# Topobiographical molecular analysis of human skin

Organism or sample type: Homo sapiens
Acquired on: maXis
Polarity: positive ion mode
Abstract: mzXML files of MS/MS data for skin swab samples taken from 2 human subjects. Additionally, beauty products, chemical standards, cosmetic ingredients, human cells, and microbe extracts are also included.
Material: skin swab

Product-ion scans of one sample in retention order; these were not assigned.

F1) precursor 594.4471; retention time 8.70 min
115.110 ... 10
173.151 ... 13
249.208 ... 6
269.726 ... 4
347.274 ... 5
568.937 ... 8
569.935 ... 5
582.949 ... 20
583.449 ... 17
583.950 ... 8
584.453 ... 5
590.890 ... 18
591.388 ... 10
591.463 ... 100
591.898 ... 6
591.967 ... 89
592.466 ... 49
594.443 ... 92

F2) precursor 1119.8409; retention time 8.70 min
115.110 ... 41
117.089 ... 14
123.908 ... 9
173.154 ... 100
174.155 ... 25
175.134 ... 24
175.157 ... 9
217.173 ... 9
226.133 ... 9
231.192 ... 73
232.196 ... 26
233.175 ... 20
234.177 ... 13
249.201 ... 17
250.204 ... 12
289.234 ... 33
290.238 ... 17
291.210 ... 9
307.243 ... 9
309.220 ... 8
347.280 ... 24
348.280 ... 9
349.252 ... 23
366.286 ... 10
367.273 ... 8
389.296 ... 9
405.330 ... 13
427.980 ... 9
430.031 ... 9
483.347 ... 10
523.370 ... 13
564.424 ... 8
582.333 ... 12
697.510 ... 8
776.761 ... 8
1071.917 ... 9

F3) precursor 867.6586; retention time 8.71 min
115.111 ... 14
117.090 ... 12
157.125 ... 4
159.136 ... 4
173.153 ... 17
175.130 ... 10
176.134 ... 4
197.107 ... 4
214.152 ... 6
231.195 ... 17
233.175 ... 9
251.177 ... 4
255.167 ... 4
261.215 ... 5
311.294 ... 5
349.268 ... 4
369.268 ... 4
371.227 ... 4
447.286 ... 4
480.401 ... 5
581.940 ... 4
582.411 ... 8
582.904 ... 7
583.394 ... 4
659.481 ... 5
696.503 ... 4
786.060 ... 7
787.860 ... 5
823.096 ... 4
863.520 ... 4
864.210 ... 4
865.414 ... 4
867.658 ... 100

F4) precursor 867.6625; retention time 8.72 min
115.074 ... 6
115.111 ... 18
117.090 ... 15
129.989 ... 4
159.136 ... 6
173.151 ... 29
174.156 ... 6
175.131 ... 11
231.196 ... 15
232.208 ... 5
233.173 ... 10
289.233 ... 12
369.262 ... 7
398.914 ... 4
429.281 ... 8
482.360 ... 5
487.318 ... 7
582.328 ... 5
582.918 ... 5
601.433 ... 7
709.824 ... 4
785.562 ... 5
786.043 ... 7
787.031 ... 4
835.319 ... 4
859.152 ... 6
860.140 ... 4
860.676 ... 4
863.607 ... 6
867.655 ... 100

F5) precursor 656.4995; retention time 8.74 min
117.088 ... 12
157.121 ... 16
162.906 ... 7
215.180 ... 7
261.706 ... 7
262.272 ... 6
315.174 ... 7
319.751 ... 7
320.246 ... 7
336.241 ... 7
337.096 ... 7
337.269 ... 7
378.281 ... 6
465.360 ... 6
514.369 ... 8
519.309 ... 6
532.889 ... 7
547.324 ... 11
565.203 ... 7
575.377 ... 6
582.392 ... 10
582.900 ... 7
583.397 ... 7
599.367 ... 6
608.764 ... 7
647.971 ... 24
648.481 ... 18
648.990 ... 6
653.340 ... 7
653.887 ... 7
653.966 ... 20
654.069 ... 8
654.466 ... 28
654.612 ... 7
654.961 ... 12
656.493 ... 100

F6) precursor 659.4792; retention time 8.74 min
115.072 ... 17
129.091 ... 11
157.121 ... 31
175.130 ... 10
215.163 ... 12
231.196 ... 10
233.170 ... 14
253.179 ... 10
262.202 ... 26
270.711 ... 11
291.217 ... 10
293.200 ... 10
302.205 ... 12
348.773 ... 12
353.227 ... 11
365.126 ... 13
366.130 ... 11
371.249 ... 12
406.803 ... 16
426.032 ... 11
495.263 ... 28
496.277 ... 13
568.943 ... 10
582.405 ... 14
590.894 ... 10
591.392 ... 11
636.810 ... 10
647.980 ... 34
648.477 ... 28
649.477 ... 10
651.461 ... 12
652.052 ... 10
656.492 ... 100
656.995 ... 77
657.497 ... 35
659.473 ... 77

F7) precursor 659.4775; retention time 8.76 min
97.068 ... 8
107.082 ... 7
115.077 ... 8
117.094 ... 11
157.118 ... 28
158.128 ... 7
215.170 ... 10
245.171 ... 8
290.744 ... 8
293.201 ... 7
293.701 ... 9
297.129 ... 8
411.275 ... 10
416.273 ... 7
439.188 ... 11
445.832 ... 7
495.266 ... 24
496.271 ... 8
527.355 ... 10
551.320 ... 18
647.980 ... 16
648.482 ... 12
648.987 ... 10
649.384 ... 9
651.945 ... 8
653.935 ... 9
655.937 ... 8
656.140 ... 7
656.491 ... 58
656.993 ... 99
657.073 ... 7
657.497 ... 96
659.473 ... 100

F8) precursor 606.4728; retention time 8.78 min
115.109 ... 7
117.090 ... 8
129.987 ... 5
145.124 ... 5
173.155 ... 9
174.155 ... 4
214.149 ... 4
232.201 ... 4
233.172 ... 6
261.192 ... 4
265.969 ... 4
269.716 ... 7
270.216 ... 5
272.193 ... 4
281.260 ... 4
291.213 ... 4
299.251 ... 5
301.221 ... 4
330.744 ... 4
336.759 ... 4
339.182 ... 4
365.129 ... 7
475.338 ... 4
488.343 ... 4
521.239 ... 4
543.392 ... 4
597.954 ... 44
598.456 ... 27
598.957 ... 23
600.432 ... 10
600.503 ... 5
600.921 ... 4
603.386 ... 4
606.468 ... 100

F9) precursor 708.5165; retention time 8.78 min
166.094 ... 6
205.057 ... 6
237.224 ... 6
248.209 ... 6
251.046 ... 18
262.131 ... 6
285.282 ... 8
298.745 ... 7
315.171 ... 6
327.077 ... 40
328.085 ... 8
336.748 ... 6
344.996 ... 7
365.135 ... 26
366.142 ... 6
383.139 ... 71
384.146 ... 12
439.124 ... 6
439.202 ... 100
440.206 ... 30
441.210 ... 10
455.766 ... 7
495.264 ... 21
496.272 ... 27
499.273 ... 6
506.335 ... 6
598.055 ... 7
607.386 ... 10
609.392 ... 9
618.358 ... 6
663.457 ... 95
664.461 ... 38
665.465 ... 19
691.976 ... 8
706.978 ... 10
708.508 ... 65

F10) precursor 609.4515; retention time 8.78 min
115.110 ... 14
117.090 ... 8
159.135 ... 6
173.154 ... 8
175.134 ... 7
214.151 ... 9
233.177 ... 8
243.170 ... 9
291.211 ... 8
298.737 ... 6
301.722 ... 9
355.087 ... 5
371.242 ... 7
414.823 ... 7
417.313 ... 5
547.887 ... 6
597.952 ... 32
598.455 ... 32
598.955 ... 8
600.432 ... 16
600.928 ... 10
606.466 ... 79
606.968 ... 74
607.472 ... 49
609.448 ... 100

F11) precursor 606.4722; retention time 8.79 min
115.110 ... 6
117.090 ... 4
173.153 ... 11
174.155 ... 2
214.151 ... 3
231.193 ... 7
233.172 ... 2
234.173 ... 2
250.196 ... 2
269.721 ... 4
270.224 ... 3
283.271 ... 2
291.218 ... 2
298.740 ... 2
301.216 ... 2
327.759 ... 4
356.784 ... 2
357.783 ... 2
365.150 ... 2
385.800 ... 2
568.949 ... 2
569.927 ... 2
597.953 ... 19
598.457 ... 19
598.958 ... 6
599.466 ... 2
599.968 ... 2
600.434 ... 3
600.932 ... 6
601.436 ... 3
606.470 ... 100

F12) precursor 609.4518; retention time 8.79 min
115.110 ... 12
117.089 ... 29
173.152 ... 17
175.132 ... 7
216.925 ... 5
231.193 ... 17
233.172 ... 6
269.721 ... 13
289.237 ... 10
298.739 ... 5
299.237 ... 5
301.212 ... 6
327.768 ... 4
356.783 ... 6
371.241 ... 6
447.290 ... 4
568.928 ... 5
597.951 ... 23
598.458 ... 33
598.957 ... 11
599.456 ... 4
600.432 ... 14
600.934 ... 11
601.427 ... 9
606.467 ... 87
606.970 ... 98
607.469 ... 79
609.448 ... 100

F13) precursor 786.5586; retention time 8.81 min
115.110 ... 5
173.153 ... 6
783.072 ... 61
783.575 ... 100
784.075 ... 61
784.578 ... 23
786.552 ... 35

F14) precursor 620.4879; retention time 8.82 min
117.091 ... 7
173.149 ... 7
203.157 ... 5
215.157 ... 4
217.054 ... 5
227.241 ... 4
231.191 ... 4
233.175 ... 7
289.231 ... 7
328.247 ... 5
339.237 ... 4
342.276 ... 4
393.315 ... 5
406.214 ... 4
547.013 ... 4
559.767 ... 5
578.296 ... 5
611.981 ... 9
615.941 ... 4
617.287 ... 7
617.374 ... 4
617.435 ... 9
617.807 ... 8
617.941 ... 13
618.136 ... 7
618.431 ... 7
618.933 ... 6
620.484 ... 100

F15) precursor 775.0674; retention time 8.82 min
101.097 ... 6
115.110 ... 36
116.082 ... 5
117.090 ... 16
157.120 ... 5
159.137 ... 8
173.152 ... 57
174.155 ... 9
175.131 ... 8
214.151 ... 8
231.193 ... 29
233.173 ... 12
241.199 ... 5
269.718 ... 10
272.192 ... 5
272.700 ... 5
289.235 ... 8
291.215 ... 8
298.739 ... 10
301.713 ... 6
327.758 ... 6
328.258 ... 5
330.240 ... 6
347.274 ... 7
348.281 ... 6
356.784 ... 6
357.286 ... 7
365.784 ... 5
366.289 ... 5
371.240 ... 5
394.807 ... 5
443.840 ... 6
772.079 ... 73
772.583 ... 100
773.087 ... 37
775.063 ... 26

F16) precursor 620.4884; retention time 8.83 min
117.090 ... 4
173.152 ... 11
231.193 ... 4
232.198 ... 6
243.178 ... 6
251.210 ... 4
298.748 ... 4
299.240 ... 4
304.224 ... 4
328.247 ... 4
337.106 ... 4
491.855 ... 4
597.958 ... 6
608.919 ... 8
609.425 ... 4
609.930 ... 4
611.975 ... 14
612.470 ... 7
612.582 ... 4
612.960 ... 8
616.932 ... 20
617.436 ... 13
617.798 ... 8
617.928 ... 11
618.131 ... 6
618.420 ... 6
620.484 ... 100

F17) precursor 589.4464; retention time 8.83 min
115.075 ... 13
115.110 ... 25
117.090 ... 25
173.153 ... 100
174.156 ... 12
175.132 ... 38
203.162 ... 9
231.194 ... 16
232.193 ... 12
233.173 ... 56
234.176 ... 14
291.214 ... 41
298.742 ... 8
330.242 ... 8
349.254 ... 31
407.298 ... 9
438.096 ... 8
465.346 ... 16
503.367 ... 9
523.383 ... 13
542.402 ... 8
555.476 ... 9
580.425 ... 12
581.420 ... 12
582.408 ... 14
583.439 ... 8
586.096 ... 12
586.439 ... 12
586.771 ... 14
587.113 ... 16
587.467 ... 9
587.747 ... 34
587.910 ... 8

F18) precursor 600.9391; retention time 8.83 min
115.075 ... 7
115.111 ... 35
117.090 ... 35
173.153 ... 91
174.157 ... 17
175.133 ... 19
185.133 ... 10
214.154 ... 19
231.193 ... 52
232.195 ... 17
233.176 ... 10
241.197 ... 9
243.175 ... 20
269.719 ... 34
270.219 ... 31
272.197 ... 15
272.695 ... 17
289.235 ... 14
291.214 ... 16
298.740 ... 16
299.241 ... 11
301.216 ... 11
327.759 ... 17
328.263 ... 17
328.761 ... 8
347.276 ... 13
356.782 ... 8
359.256 ... 9
405.322 ... 8
445.319 ... 8
480.385 ... 9
487.326 ... 9
597.955 ... 100
598.456 ... 96
598.958 ... 60
600.935 ... 34

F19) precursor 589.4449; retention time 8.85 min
115.074 ... 4
115.110 ... 47
117.089 ... 28
159.135 ... 9
173.153 ... 100
174.154 ... 7
175.133 ... 31
176.133 ... 7
203.163 ... 8
231.194 ... 34
232.187 ... 6
233.172 ... 30
243.175 ... 10
261.205 ... 9
289.236 ... 7
291.218 ... 36
343.904 ... 4
349.259 ... 9
350.255 ... 6
407.300 ... 14
408.302 ... 5
425.308 ... 5
465.343 ... 8
466.345 ... 5
483.356 ... 6
503.375 ... 6
523.379 ... 8
541.389 ... 6
559.809 ... 5
581.419 ... 6
586.102 ... 8
586.442 ... 5
586.773 ... 7
587.748 ... 9

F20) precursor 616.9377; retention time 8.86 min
115.112 ... 10
117.088 ... 8
173.150 ... 24
231.193 ... 10
233.172 ... 9
396.283 ... 5
463.367 ... 4
597.953 ... 5
598.949 ... 4
608.417 ... 13
608.924 ... 13
611.971 ... 12
612.466 ... 4
612.943 ... 9
613.425 ... 20
613.941 ... 5
614.576 ... 4
616.931 ... 100

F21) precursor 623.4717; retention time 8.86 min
115.111 ... 6
117.091 ... 8
173.151 ... 4
597.954 ... 5
598.452 ... 5
611.968 ... 12
612.473 ... 7
612.969 ... 6
619.913 ... 7
620.413 ... 6
620.483 ... 100
620.984 ... 93
621.484 ... 42

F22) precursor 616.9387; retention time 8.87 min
115.111 ... 6
117.089 ... 4
173.152 ... 25
174.158 ... 4
175.130 ... 5
231.195 ... 4
251.165 ... 4
269.720 ... 5
289.235 ... 4
291.214 ... 4
501.323 ... 3
597.945 ... 5
608.414 ... 14
608.917 ... 12
609.425 ... 8
610.414 ... 4
611.970 ... 22
612.472 ... 8
612.922 ... 5
612.972 ... 6
613.422 ... 10
613.464 ... 5
613.927 ... 8
613.974 ... 5
616.931 ... 100

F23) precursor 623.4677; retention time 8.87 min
115.111 ... 5
117.089 ... 9
173.151 ... 13
231.192 ... 11
289.235 ... 5
597.948 ... 5
598.456 ... 5
611.971 ... 9
612.470 ... 11
612.970 ... 4
619.910 ... 10
620.409 ... 9
620.482 ... 98
620.915 ... 7
620.983 ... 100
621.487 ... 49
623.463 ... 65

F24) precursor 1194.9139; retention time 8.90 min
115.110 ... 4
117.087 ... 5
118.095 ... 4
157.120 ... 4
173.152 ... 9
231.200 ... 4
231.223 ... 4
233.171 ... 5
275.216 ... 3
280.101 ... 4
289.231 ... 4
405.325 ... 4
611.930 ... 3
781.872 ... 4
785.568 ... 4
1177.903 ... 3
1194.902 ... 100

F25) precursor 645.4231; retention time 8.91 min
173.173 ... 7
177.986 ... 7
195.080 ... 8
222.133 ... 7
231.196 ... 7
233.180 ... 13
260.974 ... 7
309.280 ... 8
311.283 ... 8
357.278 ... 7
385.797 ... 7
386.813 ... 7
405.187 ... 7
439.316 ... 7
465.352 ... 7
597.946 ... 7
598.466 ... 8
611.424 ... 100
611.923 ... 56
612.432 ... 21
612.943 ... 13
625.906 ... 17
626.919 ... 12
632.138 ... 8
634.980 ... 7
637.995 ... 8
638.145 ... 7
641.991 ... 7
642.160 ... 8
642.475 ... 16
642.990 ... 14
643.168 ... 7
643.490 ... 18

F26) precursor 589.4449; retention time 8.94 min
115.074 ... 5
115.110 ... 25
116.113 ... 7
117.089 ... 38
118.093 ... 5
157.121 ... 5
159.138 ... 8
173.153 ... 100
174.154 ... 14
175.131 ... 39
203.160 ... 9
231.194 ... 32
232.192 ... 7
233.173 ... 37
234.176 ... 13
289.236 ... 6
291.215 ... 26
291.716 ... 4
292.217 ... 6
349.255 ... 23
407.299 ... 21
408.305 ... 4
465.337 ... 9
466.348 ... 6
483.351 ... 6
523.376 ... 7
541.383 ... 5
542.399 ... 4
580.752 ... 5
581.087 ... 7
581.428 ... 4
586.097 ... 6
586.435 ... 8
586.758 ... 8
587.749 ... 7
587.926 ... 4

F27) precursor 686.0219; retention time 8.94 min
115.109 ... 16
118.970 ... 9
125.934 ... 9
133.099 ... 11
157.121 ... 35
215.167 ... 11
233.176 ... 12
241.199 ... 10
269.720 ... 10
270.220 ... 9
286.276 ... 9
294.103 ... 9
331.213 ... 9
434.196 ... 9
563.384 ... 9
575.368 ... 9
604.396 ... 13
610.422 ... 10
611.427 ... 46
611.923 ... 17
619.395 ... 11
629.885 ... 9
677.003 ... 15
677.506 ... 30
679.469 ... 11
682.500 ... 9
682.538 ... 17
682.829 ... 15
682.979 ... 44
683.484 ... 16
686.013 ... 100

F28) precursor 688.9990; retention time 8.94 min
118.095 ... 9
157.118 ... 19
233.183 ... 9
234.180 ... 8
262.198 ... 10
270.220 ... 10
273.205 ... 9
320.245 ... 8
348.754 ... 9
349.259 ... 9
396.986 ... 11
509.345 ... 9
611.838 ... 10
611.926 ... 13
619.890 ... 8
619.928 ... 9
662.045 ... 9
677.502 ... 11
679.459 ... 8
682.318 ... 9
683.248 ... 8
685.434 ... 22
685.515 ... 79
686.013 ... 100
686.092 ... 9
686.441 ... 40
686.519 ... 44
686.622 ... 17
686.687 ... 10
686.854 ... 9
687.020 ... 20
687.454 ... 15
689.001 ... 35

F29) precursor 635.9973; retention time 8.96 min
117.087 ... 30
159.140 ... 27
173.156 ... 56
191.165 ... 27
199.134 ... 42
199.164 ... 36
214.154 ... 27
261.201 ... 35
269.720 ... 31
299.240 ... 28
356.787 ... 28
429.276 ... 40
463.886 ... 32
473.328 ... 33
597.957 ... 38
600.419 ... 30
600.931 ... 31
617.784 ... 28
626.975 ... 100
627.471 ... 77
627.979 ... 44
628.095 ... 28
629.464 ... 48
630.984 ... 28
631.938 ... 31
633.468 ... 30
634.134 ... 33

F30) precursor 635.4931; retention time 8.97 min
115.109 ... 9
117.092 ... 3
149.137 ... 3
173.153 ... 10
174.158 ... 5
215.772 ... 3
231.193 ... 4
233.175 ... 7
269.718 ... 9
270.724 ... 3
289.234 ... 4
327.757 ... 3
388.274 ... 3
394.818 ... 3
409.905 ... 3
621.595 ... 3
626.975 ... 18
627.481 ... 10
627.977 ... 11
628.483 ... 4
629.455 ... 7
632.120 ... 3
635.488 ... 100

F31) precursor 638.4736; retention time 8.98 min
115.111 ... 5
117.089 ... 17
173.153 ... 10
174.155 ... 9
231.195 ... 5
272.195 ... 5
298.736 ... 5
626.974 ... 12
627.478 ... 17
627.970 ... 7
629.452 ... 6
629.955 ... 5
630.454 ... 7
635.487 ... 100
635.990 ... 92
636.491 ... 46
638.468 ... 50

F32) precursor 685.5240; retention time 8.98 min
99.078 ... 40
116.080 ... 21
164.091 ... 26
233.173 ... 22
251.178 ... 25
281.190 ... 21
308.294 ... 21
385.945 ... 23
430.888 ... 24
473.878 ... 26
495.849 ... 21
564.376 ... 20
602.857 ... 22
603.406 ... 23
612.444 ... 22
640.438 ... 35
641.446 ... 23
658.970 ... 22
664.749 ... 27
676.988 ... 25
677.498 ... 30
681.005 ... 24
681.513 ... 22
682.453 ... 37
682.834 ... 28
682.888 ... 23
682.980 ... 100
683.082 ... 20
683.162 ... 38
683.488 ... 84
683.995 ... 44

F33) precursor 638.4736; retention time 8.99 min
115.111 ... 10
117.089 ... 7
173.153 ... 18
231.193 ... 4
289.241 ... 6
291.209 ... 4
298.738 ... 4
347.274 ... 4
626.979 ... 7
627.478 ... 15
627.975 ... 9
629.452 ... 5
629.949 ... 7
635.488 ... 100
635.990 ... 76
636.492 ... 37
638.468 ... 60

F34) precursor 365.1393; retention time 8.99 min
108.039 ... 4
108.091 ... 4
133.083 ... 4
141.113 ... 4
183.096 ... 4
186.078 ... 4
205.105 ... 4
226.950 ... 3
243.100 ... 4
249.178 ... 4
284.869 ... 3
365.135 ... 100

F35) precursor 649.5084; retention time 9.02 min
115.113 ... 6
204.141 ... 4
231.196 ... 4
233.077 ... 4
268.253 ... 4
299.250 ... 4
337.104 ... 12
338.111 ... 7
399.867 ... 5
407.300 ... 4
593.928 ... 4
595.441 ... 4
611.422 ... 5
612.418 ... 4
627.403 ... 4
629.456 ... 4
637.450 ... 5
638.447 ... 5
640.996 ... 4
642.477 ... 4
643.379 ... 5
644.401 ... 4
645.348 ... 4
645.956 ... 7
646.450 ... 7
646.869 ... 6
646.937 ... 4
647.438 ... 9
647.794 ... 4
647.926 ... 5
647.992 ... 5
649.504 ... 100

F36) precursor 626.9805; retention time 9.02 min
115.112 ... 24
117.089 ... 13
173.152 ... 68
174.155 ... 13
185.133 ... 8
214.153 ... 14
231.166 ... 8
231.195 ... 28
232.195 ... 7
233.170 ... 12
241.197 ... 8
243.178 ... 8
251.184 ... 11
269.718 ... 25
270.218 ... 17
289.237 ... 12
291.218 ... 8
298.739 ... 30
299.237 ... 16
301.215 ... 8
327.760 ... 25
328.257 ... 8
330.242 ... 9
356.778 ... 7
385.802 ... 8
405.323 ... 8
568.932 ... 8
617.801 ... 8
619.450 ... 8
619.789 ... 11
624.799 ... 17
625.132 ... 26
625.470 ... 13
626.974 ... 100

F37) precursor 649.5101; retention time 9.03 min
97.068 ... 3
117.090 ... 11
173.152 ... 5
175.134 ... 4
231.197 ... 5
233.173 ... 4
243.173 ... 3
285.844 ... 3
298.737 ... 2
337.102 ... 11
338.106 ... 6
349.259 ... 2
366.290 ... 3
367.241 ... 2
385.804 ... 3
395.277 ... 3
463.363 ... 3
575.301 ... 2
614.398 ... 3
626.976 ... 4
627.971 ... 5
638.441 ... 3
640.986 ... 8
641.488 ... 5
642.000 ... 5
645.950 ... 10
646.455 ... 13
646.843 ... 3
646.956 ... 7
647.453 ... 4
649.505 ... 100

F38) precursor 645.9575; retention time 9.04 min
115.113 ... 10
173.152 ... 15
219.126 ... 6
249.194 ... 6
270.217 ... 7
290.243 ... 7
327.768 ... 6
359.258 ... 6
365.126 ... 15
367.234 ... 6
368.252 ... 8
396.274 ... 6
611.420 ... 9
637.443 ... 10
637.928 ... 14
638.925 ... 8
640.990 ... 13
641.498 ... 8
642.453 ... 14
642.503 ... 9
642.820 ... 7
642.946 ... 9
643.430 ... 9
645.953 ... 100

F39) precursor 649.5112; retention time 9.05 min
115.111 ... 4
117.090 ... 3
173.153 ... 5
174.152 ... 2
175.129 ... 2
231.193 ... 4
233.175 ... 4
309.218 ... 3
337.101 ... 5
626.978 ... 4
627.482 ... 3
627.974 ... 2
637.429 ... 2
637.940 ... 3
638.434 ... 2
640.987 ... 8
641.494 ... 2
641.992 ... 2
645.955 ... 14
646.454 ... 12
646.953 ... 11
647.451 ... 10
647.765 ... 2
647.957 ... 2
649.505 ... 100

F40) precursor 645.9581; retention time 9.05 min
115.110 ... 8
117.091 ... 8
173.152 ... 12
231.195 ... 7
233.175 ... 5
251.165 ... 7
309.202 ... 5
338.225 ... 4
348.286 ... 5
501.310 ... 6
626.969 ... 5
627.479 ... 6
637.439 ... 14
637.940 ... 11
638.416 ... 7
638.451 ... 5
640.989 ... 14
641.951 ... 11
642.449 ... 11
642.960 ... 4
643.997 ... 4
645.954 ... 100
